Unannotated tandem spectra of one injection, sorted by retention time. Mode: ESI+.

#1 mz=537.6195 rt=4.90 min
86.1017:18
88.0424:16
129.1058:15
136.0791:41
176.1392:11
187.0753:14
189.0913:20
196.1075:12
197.1402:11
201.1250:100
202.1262:14
203.1368:21
217.0825:18
225.1523:12
229.1167:16
242.9266:12
249.1617:18
260.1436:16
279.0963:16
380.1493:19
380.2395:20
405.2013:13
460.1666:14
484.7757:11
485.3142:12
493.2375:16
504.2914:14
518.2933:16

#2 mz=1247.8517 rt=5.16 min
377.2432:10
391.1838:10
426.3166:9
429.2513:13
431.2754:57
448.2670:12
462.3016:10
470.2941:10
489.2242:12
509.2948:9
535.1492:9
599.3257:11
644.0647:11
648.2890:10
661.1215:11
668.5688:9
736.3117:10
739.3840:9
817.5806:10
819.5917:13
835.6035:13
837.5459:12
838.5455:22
839.5603:100
839.7527:9
840.5690:66
841.5604:23
844.9324:11

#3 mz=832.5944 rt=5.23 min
196.1662:12
217.0835:20
290.2797:12
329.8435:12
335.2408:23
337.2495:17
353.2466:73
354.2523:28
355.2628:21
371.2586:61
372.2528:15
373.2747:30
374.2841:19
389.2666:94
390.2719:33
407.2789:36
408.2826:12
424.3061:82
425.3079:20
426.2575:19
429.1494:13
429.2597:100
430.2575:19
431.2775:23
447.2671:27
448.3472:12
510.2914:12
659.2934:14

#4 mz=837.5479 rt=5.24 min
101.0764:6
120.0893:3
145.1010:3
155.1217:3
237.1616:3
300.1185:5
307.2369:4
335.2463:4
353.2452:8
354.2479:6
355.2591:4
356.2607:4
373.2714:9
374.2763:4
390.2766:4
391.2797:4
425.3033:7
427.2448:4
429.2603:100
430.2607:44
431.2733:70
432.2786:21
433.2793:7
437.0170:4
447.2688:22
448.2737:7
449.2687:4
835.5283:6

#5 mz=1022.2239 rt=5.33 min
147.0473:11
162.0549:10
190.0887:11
263.1400:12
293.2092:11
300.1870:11
343.2620:11
353.2478:12
371.1939:11
373.2752:25
374.2807:14
391.2821:100
392.2829:40
392.3517:10
432.2783:13
540.2741:10
552.2325:16
586.3539:11
608.8224:11
609.0039:15
610.2751:11
813.9039:12
814.8569:14
817.5778:71
818.5808:30
818.7428:12
819.5786:23
1008.5145:11

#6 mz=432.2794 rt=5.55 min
53.0784:16
86.1043:15
93.0407:12
102.0611:13
128.0905:13
133.0875:13
135.0831:13
135.1192:16
138.0564:13
143.0996:15
147.1189:13
159.0831:12
159.1157:13
184.0752:12
199.0470:12
218.1684:12
221.1557:12
225.2330:14
235.1486:18
256.1707:13
293.0939:13
341.2436:15
353.2523:15
355.2723:13
389.2725:17
400.3900:12
430.2638:22
432.2793:100

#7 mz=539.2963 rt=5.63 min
110.1283:11
129.9101:15
144.0881:10
145.1111:10
151.0490:10
164.9246:10
166.0881:10
201.1586:12
209.0868:10
233.0621:10
233.1501:11
253.2014:10
275.0711:11
275.3217:12
278.1556:12
293.1823:11
299.1654:15
319.1336:11
361.1942:10
362.3057:12
401.2733:10
448.2163:12
467.2769:12
477.2903:10
478.7158:13
497.3241:11
532.7284:10
539.2994:100

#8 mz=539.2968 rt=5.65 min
83.0897:12
104.1124:21
126.0292:13
135.0830:11
145.0991:11
146.1089:11
150.9391:11
163.1552:11
184.0718:31
186.0897:13
187.1433:12
209.0854:12
227.0803:12
296.2603:12
299.1653:11
337.3184:14
341.2030:12
367.3020:16
387.1798:11
393.2267:11
395.1764:12
440.2726:11
451.5006:12
455.3016:11
478.2983:11
498.2167:11
523.3086:11
539.2978:100

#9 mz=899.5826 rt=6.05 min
122.1017:4
203.1908:4
223.1972:4
247.1326:4
337.2528:4
355.1863:4
373.2831:5
374.2749:4
391.2895:5
392.2872:11
412.2178:4
413.2663:100
414.2669:37
415.2758:7
425.0862:4
430.3442:4
431.2730:9
432.2998:5
435.2322:4
487.7481:4
507.2595:4
509.2875:15
510.2856:7
510.7898:4
511.3425:4
803.5433:4
837.6735:4
837.9324:4

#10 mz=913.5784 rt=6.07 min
162.0983:11
215.1385:12
316.1227:9
355.2765:15
391.2743:13
392.2785:15
403.9821:10
413.2637:100
414.2690:30
460.7006:11
485.2187:10
506.2144:10
518.2886:12
520.3226:14
523.2711:13
523.3156:10
524.3069:13
524.9761:9
537.2855:9
628.2722:11
696.3957:11
718.4014:9
736.9112:10
819.5052:26
821.5138:13
842.4877:15
877.4818:16
879.4683:9

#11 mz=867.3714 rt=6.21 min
86.1024:4
127.0913:4
136.0829:4
140.0722:4
226.0750:4
284.8859:4
343.2402:3
376.2206:4
415.1003:4
420.5001:4
437.1944:4
450.2302:4
451.2219:4
453.0535:5
453.1671:100
453.9919:4
454.1717:18
454.2351:5
455.1655:14
455.7725:5
456.1674:3
457.1740:4
469.3127:4
482.9482:4
549.2569:4
571.2997:5
671.1822:4
761.6288:4

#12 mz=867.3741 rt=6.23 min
87.1086:9
104.1134:7
137.1004:7
166.1008:7
170.0902:10
195.0095:8
261.1577:8
265.1788:8
284.1716:8
289.0884:7
374.4143:10
393.3331:8
434.3241:11
438.1895:9
452.2696:9
453.1658:100
453.2424:8
453.2847:10
454.1742:51
454.2544:11
455.1660:17
467.2251:8
473.2123:8
490.3765:7
653.2276:7
671.2643:8
683.3335:8
724.3692:7

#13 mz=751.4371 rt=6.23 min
129.1070:6
130.0982:5
157.0686:6
217.1072:8
217.2004:7
240.0878:6
253.2171:6
263.1015:5
265.1303:5
293.1651:6
302.1121:6
335.2182:6
336.3405:6
377.1888:6
396.2242:6
410.2181:8
419.1925:11
420.3777:8
437.0599:11
437.1924:100
438.2018:30
465.2593:6
481.2851:5
567.0881:6
600.3915:5
615.3243:8
636.1082:6
715.2655:7

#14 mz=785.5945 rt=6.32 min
104.1084:11
135.1199:11
161.1378:13
164.9193:11
175.1460:10
180.1079:13
225.1075:12
234.1526:13
246.1188:11
261.1833:10
275.2047:17
280.1547:11
303.9910:11
307.2506:12
330.1499:11
336.2274:12
337.2780:11
357.2784:100
358.2845:50
358.3472:12
373.2804:11
375.2878:13
453.1618:11
517.3061:11
533.7607:14
542.3879:12
718.4053:11
736.8719:11

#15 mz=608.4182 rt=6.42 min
81.0531:8
125.8952:7
141.0996:8
175.1479:7
195.1843:7
211.1468:8
225.1642:11
243.2147:7
290.9976:9
301.1453:7
302.1085:7
321.2636:13
322.2552:8
339.2785:9
357.2774:100
358.2812:41
360.2877:8
402.7732:7
403.7616:8
411.2656:8
412.2729:12
413.2632:7
421.2800:15
431.2419:17
467.2739:18
591.4094:8
600.4155:8
600.9417:7

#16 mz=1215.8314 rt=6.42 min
137.0701:5
384.8869:6
427.1784:4
428.1979:4
429.2391:4
431.2542:59
432.2572:19
433.2528:16
581.2725:5
590.3270:5
620.8392:5
710.4514:5
802.6296:6
819.4787:5
821.5328:6
823.3297:5
823.4464:5
823.5377:100
823.7200:6
824.5394:50
824.6505:5
825.5397:20
825.6912:5
826.5436:7
827.5482:5
829.5455:6
1017.4607:5
1213.3151:7

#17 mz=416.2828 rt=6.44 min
91.0607:47
108.0913:42
116.0782:47
119.0885:53
120.0935:71
131.0861:46
133.1217:42
145.1085:50
149.1007:47
153.1152:47
169.1063:55
182.0523:43
187.1474:53
189.1771:47
199.1465:48
215.1783:60
228.1776:45
243.2107:96
247.1717:67
261.1937:43
275.2025:55
303.2807:60
337.3215:43
355.2624:62
357.2712:59
358.2790:58
414.3675:44
416.2831:100

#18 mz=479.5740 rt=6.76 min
149.1778:9
151.0927:9
154.1656:13
175.1685:10
181.1341:13
184.1811:10
195.1089:14
199.1503:9
205.2003:11
216.9885:11
223.2689:11
235.1829:10
241.2745:12
249.3117:10
278.3478:9
297.3418:14
317.3892:10
320.0195:9
333.3301:9
353.3895:9
369.3123:11
371.3058:10
378.3659:9
383.3638:12
433.3735:14
433.4642:24
476.5400:9
479.5720:100

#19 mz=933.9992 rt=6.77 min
157.1822:14
161.1852:15
187.2160:13
229.2895:13
243.2738:14
311.3467:20
328.3792:22
332.3335:25
354.3326:17
356.3869:100
419.4427:14
425.4091:21
465.5659:15
476.5360:19
477.5331:18
478.5475:13
479.5732:29
487.2512:14
520.6116:15
531.5640:14
616.6489:14
667.6860:14
780.8069:15
828.9587:14
838.6734:14
856.9216:14
877.9037:16
933.9983:15

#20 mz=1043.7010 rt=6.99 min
104.1123:35
163.0256:10
260.1178:9
277.2212:14
341.7316:11
481.3633:9
503.2917:11
504.3402:16
504.3804:10
515.7158:11
519.3198:10
520.7795:10
521.6417:11
522.3535:100
522.4186:20
523.3614:50
523.4115:15
524.3608:13
536.3834:15
544.3362:11
545.3287:11
575.2352:13
625.4380:12
672.9130:10
724.3313:10
745.3787:12
1041.2167:10
1043.6932:65

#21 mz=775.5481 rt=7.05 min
123.0877:12
183.0626:10
184.0752:11
184.2020:13
221.9161:11
230.1672:9
253.2742:11
271.2635:12
293.2132:22
301.2065:13
317.2090:13
318.1686:14
319.2241:100
320.2304:12
321.2417:14
322.2707:43
322.3556:10
323.2800:14
326.2395:9
374.2839:13
479.0554:11
479.3139:72
479.4083:14
480.3212:20
481.3193:13
483.2762:10
502.3387:12
507.2808:15

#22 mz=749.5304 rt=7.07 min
128.1041:9
169.9686:7
292.1922:7
293.2086:100
293.2465:15
293.9488:8
294.2109:21
295.1717:7
298.0801:8
331.2240:10
339.2344:9
374.2725:8
406.2986:9
421.2957:8
438.3398:9
443.1934:10
453.2260:7
479.3139:31
480.3135:8
481.3229:9
495.3373:8
497.3080:9
497.3479:8
545.3557:11
568.4387:8
576.2521:9
689.4118:8
744.1757:9

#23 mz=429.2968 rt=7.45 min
79.0579:7
85.1057:9
93.0178:7
95.0919:7
107.0852:10
110.0991:10
119.0006:9
123.1230:10
135.0901:8
171.1185:8
171.8656:9
173.0403:8
175.1226:8
190.0507:8
196.1133:8
197.0804:8
205.1592:8
229.2032:9
241.0468:9
251.2033:9
315.1831:9
321.0721:9
324.3250:100
325.3289:40
325.3712:9
326.3275:8
413.2639:8
429.2918:47

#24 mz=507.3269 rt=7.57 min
109.1044:14
112.0536:15
125.0004:13
167.0836:13
171.0639:12
194.1196:14
197.0775:10
205.1022:11
217.1215:11
220.2137:11
227.9289:12
229.1971:14
230.0883:12
252.1019:10
266.1802:12
279.1246:10
292.3423:12
293.1994:10
302.1419:12
327.1844:10
367.3174:16
377.2625:12
387.1174:10
406.1382:11
429.2604:10
465.3369:11
505.3361:10
507.3301:100

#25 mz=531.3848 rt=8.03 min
86.1006:15
115.0741:15
134.0869:13
140.0722:13
164.9323:12
166.0959:20
185.0663:13
201.1220:14
204.0786:12
236.1678:16
244.8888:14
251.1233:22
253.0623:13
261.1386:18
289.2340:13
300.1531:13
337.2054:15
349.9906:12
357.1370:12
393.2585:15
415.2705:13
438.2939:13
441.0991:13
449.2945:14
518.3199:16
524.4657:14
528.9365:17
531.3832:100

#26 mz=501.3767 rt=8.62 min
67.9322:9
84.0874:10
109.1065:10
167.0733:9
184.8905:9
204.0985:8
217.1156:9
219.0766:7
221.0791:10
223.0605:7
237.2228:9
241.0869:9
264.0957:8
266.8681:11
312.0816:8
347.2440:8
356.2659:7
362.2868:9
371.1676:9
386.1949:8
402.3333:7
419.3108:11
419.3637:7
463.3235:10
467.2082:7
481.3552:7
499.3340:24
501.3754:100

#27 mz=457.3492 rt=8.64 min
77.0648:7
80.9556:7
102.0724:7
111.0480:6
123.0833:10
141.0762:7
145.1038:6
165.0932:6
172.0533:6
175.1463:7
177.0174:7
191.1759:7
201.1587:6
202.9218:7
207.2143:6
236.1346:6
253.1826:6
260.0541:6
269.2408:6
295.2214:6
337.1998:12
355.0403:6
360.2166:6
362.2076:6
376.3365:7
395.3269:6
414.2626:6
457.3477:100

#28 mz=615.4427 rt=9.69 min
87.0531:12
89.0637:13
123.0877:14
139.0883:12
156.1410:11
171.1055:11
197.0720:12
213.0984:12
216.9810:11
220.9844:11
237.2229:13
251.1277:13
257.0050:11
258.0545:14
261.1805:11
273.0343:12
275.0482:11
288.2714:10
295.1496:11
309.2019:11
331.1624:11
333.2784:14
397.3927:12
403.1513:11
485.2666:12
568.5050:11
613.4378:10
615.4412:100

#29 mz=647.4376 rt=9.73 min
132.1029:20
134.0847:21
155.1466:20
165.0958:19
187.0756:30
207.1442:19
224.2528:19
234.1474:30
235.1488:24
241.1074:22
262.1437:19
263.1439:19
265.1055:35
280.1544:38
375.3116:24
441.2845:47
474.2858:33
532.3253:23
534.3018:44
535.3021:36
537.2578:22
561.4039:19
586.4113:35
587.4135:25
590.3723:23
644.4613:20
645.4470:23
647.4382:100

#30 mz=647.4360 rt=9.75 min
74.0860:27
86.1043:47
113.0637:30
131.0841:26
132.1045:76
145.0632:29
175.0962:26
207.1054:50
208.1107:30
234.1486:27
236.1647:38
241.1062:45
262.1440:39
277.1719:28
280.1590:30
331.2998:30
362.1507:56
377.9307:28
441.3010:35
458.3906:29
534.3179:41
582.2512:28
586.4062:43
630.8054:29
644.4178:29
645.4176:43
645.4932:95
647.4424:100

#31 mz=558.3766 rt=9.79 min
109.1106:29
151.1297:29
163.1155:29
179.1197:29
181.1248:35
185.8783:30
189.0872:28
190.1246:42
192.1252:29
197.0887:28
208.1377:28
213.1157:29
254.1458:29
254.1797:33
276.0710:29
290.1395:30
334.1273:35
371.2327:31
382.1623:29
386.2300:49
388.2431:44
407.2284:33
417.3348:30
446.1650:28
446.2480:68
448.2648:49
500.3640:60
558.3746:100

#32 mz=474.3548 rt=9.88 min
84.8913:10
93.0772:16
97.1066:11
124.0907:12
143.0783:14
145.1016:10
181.1099:13
193.1184:15
203.0379:12
210.9132:10
235.0298:14
280.2749:11
295.1940:14
305.1725:18
311.3062:16
347.1367:14
361.1642:11
362.2281:63
363.2348:14
391.3648:13
415.2625:10
419.3069:15
420.2640:12
429.3643:15
430.3856:11
472.3329:16
472.3457:13
474.3540:100

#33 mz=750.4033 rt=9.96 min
71.0268:16
157.1234:14
175.1434:18
184.0750:23
193.0850:16
193.9311:18
202.0503:17
310.1845:16
310.8255:14
358.2570:19
361.2650:16
361.3057:38
363.2482:17
365.1374:16
389.2084:17
393.9206:22
413.2704:66
416.2875:15
421.2339:16
447.2927:20
575.4833:15
679.5972:18
709.3774:100
710.3738:47
711.3745:35
712.3699:33
746.5208:16
747.4554:21

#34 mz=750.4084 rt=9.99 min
175.1331:10
184.0755:18
245.1160:10
263.1760:11
271.1849:10
291.0963:11
307.1918:11
315.3031:12
335.2372:10
355.1526:13
359.2137:10
359.3192:11
361.2321:17
361.2690:11
363.2524:11
373.2233:14
400.2549:11
413.2624:28
413.3366:12
445.3175:11
541.1718:12
709.3828:100
710.3873:38
711.3790:45
712.3808:20
746.4828:11
747.4951:13
748.5526:14

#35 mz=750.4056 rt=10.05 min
125.0269:13
137.1375:12
141.0949:11
184.0743:18
233.0770:11
279.1640:13
288.8854:13
292.1617:13
306.2617:12
319.1900:11
344.2496:13
355.1932:14
372.1635:11
385.2633:12
443.3557:14
476.3131:11
497.1031:15
549.3075:13
558.4675:14
694.8807:13
709.3777:100
710.3838:41
710.5200:12
711.3748:70
712.3820:19
748.4603:12
748.5170:14
748.5602:19

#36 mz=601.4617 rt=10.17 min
90.0851:20
124.9445:15
164.0450:13
165.0547:14
165.1262:15
179.9778:12
188.0880:12
192.1223:15
213.0111:12
217.0803:14
236.2348:15
267.1700:16
277.2213:13
295.1185:13
315.2004:14
325.1235:14
347.2936:13
385.2030:13
387.3283:15
391.2857:18
403.0829:12
439.2386:12
458.0030:13
461.1607:12
467.1434:17
509.4558:12
553.4153:15
601.4636:100

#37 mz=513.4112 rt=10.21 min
86.0009:6
98.0332:4
98.1159:4
99.0518:4
113.0636:5
119.0869:6
124.0974:4
128.1084:4
147.0811:4
163.1500:5
198.0916:5
219.1794:5
247.1011:5
270.0728:4
283.2650:5
289.8087:5
297.3354:5
317.3426:5
368.9991:6
385.1991:5
415.2539:4
428.5230:5
442.1137:4
448.4518:4
449.4331:5
451.2259:4
467.3969:5
513.4119:100

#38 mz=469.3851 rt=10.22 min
79.0596:6
83.0806:7
95.1015:5
97.1065:6
113.1059:6
124.9425:5
129.0031:5
130.9224:5
135.0853:5
151.0929:5
186.8850:6
191.1894:6
198.9626:5
202.0136:9
237.1277:5
239.1492:6
242.2083:5
247.0521:6
278.2781:7
301.1765:7
307.3099:8
365.1146:5
385.3864:6
415.3471:5
420.9157:5
455.3310:6
467.2693:6
469.3833:100

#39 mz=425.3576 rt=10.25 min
96.9284:10
123.0821:11
125.1002:12
142.0031:12
147.1198:14
175.1172:13
185.9081:14
210.9997:11
212.0867:11
221.1113:16
223.1169:10
245.0785:12
251.1212:11
267.2709:12
275.1898:11
284.8021:10
291.1979:10
327.3102:11
341.1259:11
343.1245:11
346.3112:12
351.1703:12
363.2068:13
371.3629:14
377.2508:10
423.2149:12
423.4892:11
425.3606:100

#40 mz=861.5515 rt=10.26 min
219.2002:13
323.1984:12
415.1779:100
416.1791:33
433.1880:13
471.2379:76
472.2416:25
495.2177:12
527.2998:81
528.3068:25
563.2256:45
569.3347:12
569.7617:13
581.2273:46
582.2347:24
583.3672:19
584.3571:12
619.2838:15
620.2882:20
639.3164:14
675.3547:25
676.3636:23
678.3600:12
694.3685:16
731.4124:22
732.4208:19
779.6128:14
861.5493:18

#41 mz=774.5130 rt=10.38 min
111.0942:12
112.0937:15
133.0946:14
161.0851:14
186.9995:15
238.0750:18
245.1349:18
305.3205:14
316.2430:13
319.2371:14
322.8629:13
334.1616:13
371.1758:16
385.0750:13
430.2168:14
447.2958:15
537.8064:15
596.6917:16
608.4120:15
614.2509:13
620.8257:13
714.4904:20
715.4982:21
728.5335:17
732.5416:17
743.9973:14
772.5009:16
774.5157:100

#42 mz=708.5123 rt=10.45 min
98.0750:10
269.9497:8
279.0225:8
284.0890:8
293.1628:9
371.1562:12
408.2091:11
427.2131:10
429.2575:8
440.2103:10
483.3562:9
495.2623:71
496.2724:37
505.0033:9
546.3788:8
551.3311:85
552.3331:23
553.2726:7
553.3295:9
606.4683:10
607.3925:100
608.3958:58
609.3960:15
663.4542:84
664.4584:29
665.4639:19
687.5359:10
705.5129:9

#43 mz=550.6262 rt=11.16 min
124.0956:12
147.0189:11
175.0519:12
175.0782:8
180.0578:8
193.0276:8
195.1044:9
201.0942:8
238.1151:9
243.9352:9
271.0905:9
283.1212:9
287.1558:9
294.1265:8
299.3655:9
310.0838:9
312.3035:12
313.1799:42
325.0635:8
329.0177:8
371.1664:11
373.1701:9
385.1705:9
483.1570:11
483.9371:14
547.4381:9
547.4869:9
550.6225:100

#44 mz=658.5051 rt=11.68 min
89.0697:21
117.0919:14
133.0918:18
207.0662:14
225.0756:26
230.9860:14
247.0752:15
269.7998:15
287.1058:13
293.1188:15
308.1902:14
335.3330:16
337.3052:14
355.0378:14
357.1159:17
391.2719:15
427.8300:14
428.2166:13
434.2557:16
505.0351:14
544.3679:18
546.3759:25
546.4383:15
547.4764:14
585.6978:14
613.5237:13
656.4847:63
658.4994:100

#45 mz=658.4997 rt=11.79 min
112.0432:13
162.0933:14
165.0575:13
166.0960:13
188.9835:11
206.0228:13
207.0999:12
235.0238:12
252.2473:12
254.0627:12
277.1754:12
283.2580:14
287.1959:12
299.0866:11
316.9467:11
319.0345:11
322.1309:12
375.2885:13
389.2365:12
416.2557:14
546.3741:22
547.3491:12
547.3822:43
632.2795:12
655.3794:11
655.5372:11
656.6004:11
658.4963:100

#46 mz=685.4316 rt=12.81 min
89.0686:18
117.0029:13
162.9999:13
175.0957:14
197.0015:15
200.9801:12
205.1100:12
222.1434:17
223.0657:18
235.1448:18
261.0317:14
265.1458:16
268.8159:16
284.9522:16
294.9334:15
324.0161:14
331.2878:14
344.7176:16
357.1583:12
425.7736:16
427.2925:15
439.2500:15
440.1963:13
455.2748:16
490.3664:16
683.4099:20
683.5954:14
685.4270:100

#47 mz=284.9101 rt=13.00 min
80.9603:69
82.0711:55
86.0675:86
97.1087:56
120.9908:56
123.0966:61
123.1187:70
128.0592:77
146.9730:51
153.0985:59
165.0933:82
172.1682:57
187.0920:52
215.1259:66
217.2067:47
220.2169:47
225.0650:66
225.9977:53
227.2455:53
228.1243:47
239.0944:48
240.1591:56
243.1688:68
244.1133:100
245.1174:60
268.1234:50
271.0346:68
283.1310:53

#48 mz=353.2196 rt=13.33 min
80.0596:7
83.0675:10
86.9289:4
120.0219:5
124.0899:21
125.0890:5
144.9844:4
148.0902:100
149.0781:5
149.0926:11
156.0790:4
172.0906:7
187.1001:4
189.1147:18
190.1018:7
211.9567:5
228.8814:6
230.0558:4
230.1423:75
231.1416:18
232.1319:7
251.1058:5
254.1411:19
255.1538:5
271.1745:6
272.1451:5
294.1330:4
334.2009:4

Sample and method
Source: Mus musculus
Acquired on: maXis
Sample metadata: health: healthy; genotype: specific pathogen free; method: extraction methanol-water (1:1); C18 positive ESI; extract: methanol-water (1:1); sex: female
Project: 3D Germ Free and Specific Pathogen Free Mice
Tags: mouse
